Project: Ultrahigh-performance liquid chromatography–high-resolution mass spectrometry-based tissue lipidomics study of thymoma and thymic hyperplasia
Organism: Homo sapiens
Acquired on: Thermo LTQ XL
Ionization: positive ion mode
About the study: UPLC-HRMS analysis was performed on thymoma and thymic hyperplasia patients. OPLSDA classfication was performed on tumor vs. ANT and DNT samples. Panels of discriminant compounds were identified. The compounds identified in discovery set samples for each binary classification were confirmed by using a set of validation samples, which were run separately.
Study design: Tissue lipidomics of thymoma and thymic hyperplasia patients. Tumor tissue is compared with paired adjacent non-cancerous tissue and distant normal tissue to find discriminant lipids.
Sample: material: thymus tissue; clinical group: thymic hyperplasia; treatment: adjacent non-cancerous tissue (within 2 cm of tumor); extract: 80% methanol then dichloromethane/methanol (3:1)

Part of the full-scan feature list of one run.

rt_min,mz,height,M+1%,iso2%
8.15,600.517,3.3e3,-,-
8.15,518.454,2.9e3,-,-
8.19,522.595,9.0e3,44,-
8.21,112.075,4.4e3,-,-
8.23,834.216,5.9e3,78,76
8.25,718.571,4.5e3,62,-
8.25,860.613,3.0e3,-,-
8.26,788.540,1.4e4,-,-
8.26,522.522,4.3e3,-,-
8.26,724.523,4.3e3,-,-
8.26,594.563,2.9e3,-,-
8.32,798.597,5.9e3,45,-
8.32,792.551,4.7e3,-,-
8.34,769.554,1.0e4,23,-
8.35,789.543,6.5e3,-,-
8.35,732.491,4.4e3,-,-
8.37,604.579,5.3e3,-,-
8.37,820.617,5.1e3,62,-
8.37,429.135,4.4e3,-,-
8.37,180.080,3.2e3,-,-
8.39,152.443,2.5e4,-,-
8.39,768.551,2.5e4,-,-
8.39,708.481,2.3e4,47,-
8.39,708.545,2.1e4,44,15
8.39,680.453,1.5e4,40,-
8.39,680.512,1.2e4,56,-
8.39,708.470,8.9e3,-,-
8.39,198.744,5.3e3,-,-
8.39,708.424,5.3e3,43,-
8.39,712.520,4.7e3,-,-
8.39,708.599,4.6e3,-,-
8.39,268.299,4.5e3,-,-
8.39,709.580,3.2e3,-,-
8.41,764.571,3.8e4,-,-
8.41,777.566,8.1e3,68,-
8.41,198.745,7.0e3,-,-
8.41,776.554,6.5e3,-,-
8.41,608.368,5.2e3,-,-
8.41,907.607,4.7e3,-,-
8.41,701.407,4.0e3,-,-
8.41,495.240,3.4e3,-,-
8.41,552.293,3.2e3,-,-
8.42,708.538,2.6e4,35,17
8.42,709.540,1.2e4,35,-
8.42,734.523,8.2e3,-,-
8.42,708.640,3.8e3,-,-
8.42,617.957,3.3e3,-,-
8.42,614.182,3.2e3,-,-
8.42,583.510,3.1e3,-,-
8.44,152.331,3.9e4,-,-
8.44,152.443,3.7e4,-,-
8.44,685.433,1.4e4,46,-
8.44,551.297,1.4e4,29,-
8.44,196.862,1.1e4,-,-
8.44,754.535,9.6e3,55,-
8.44,807.613,8.9e3,53,-
8.44,681.502,8.5e3,-,-
8.44,152.554,7.7e3,-,-
8.44,608.376,6.0e3,56,-
8.44,721.503,5.3e3,-,-
8.44,722.523,4.4e3,38,-
8.44,794.965,3.8e3,-,-
8.44,429.140,3.7e3,-,-
8.44,170.122,3.3e3,-,-
8.44,965.554,3.2e3,-,-
8.46,746.611,4.1e4,43,10
8.46,765.575,1.9e4,24,-
8.46,837.616,1.2e4,23,-
8.46,775.550,9.5e3,-,-
8.46,551.307,9.3e3,28,-
8.46,906.603,9.2e3,-,-
8.46,731.488,9.2e3,-,-
8.46,198.738,7.4e3,-,-
8.46,773.535,7.1e3,38,-
8.46,752.535,6.8e3,70,-
8.46,177.130,5.6e3,-,-
8.46,750.519,4.8e3,-,-
8.46,709.556,4.6e3,-,-
8.46,750.555,4.6e3,46,-
8.46,198.740,4.5e3,-,-
8.46,709.467,4.4e3,-,-
8.46,495.214,4.3e3,-,-
8.46,659.542,4.0e3,-,-
8.47,495.232,8.1e3,-,-
8.47,698.562,6.2e3,-,-
8.47,680.423,4.3e3,-,-
8.47,666.460,3.0e3,-,-
8.49,102.091,3.4e4,-,-
8.49,607.371,1.3e4,-,-
8.49,732.551,1.2e4,51,-
8.49,582.507,1.0e4,-,-
8.49,273.493,6.8e3,-,-
8.49,122.096,6.7e3,-,-
8.49,680.521,5.2e3,-,-
8.49,708.428,4.2e3,-,-
8.49,487.037,4.0e3,-,-
8.49,478.291,3.6e3,-,-
8.49,495.221,3.6e3,-,-
8.49,611.541,3.0e3,-,-
8.51,708.464,1.3e4,-,-
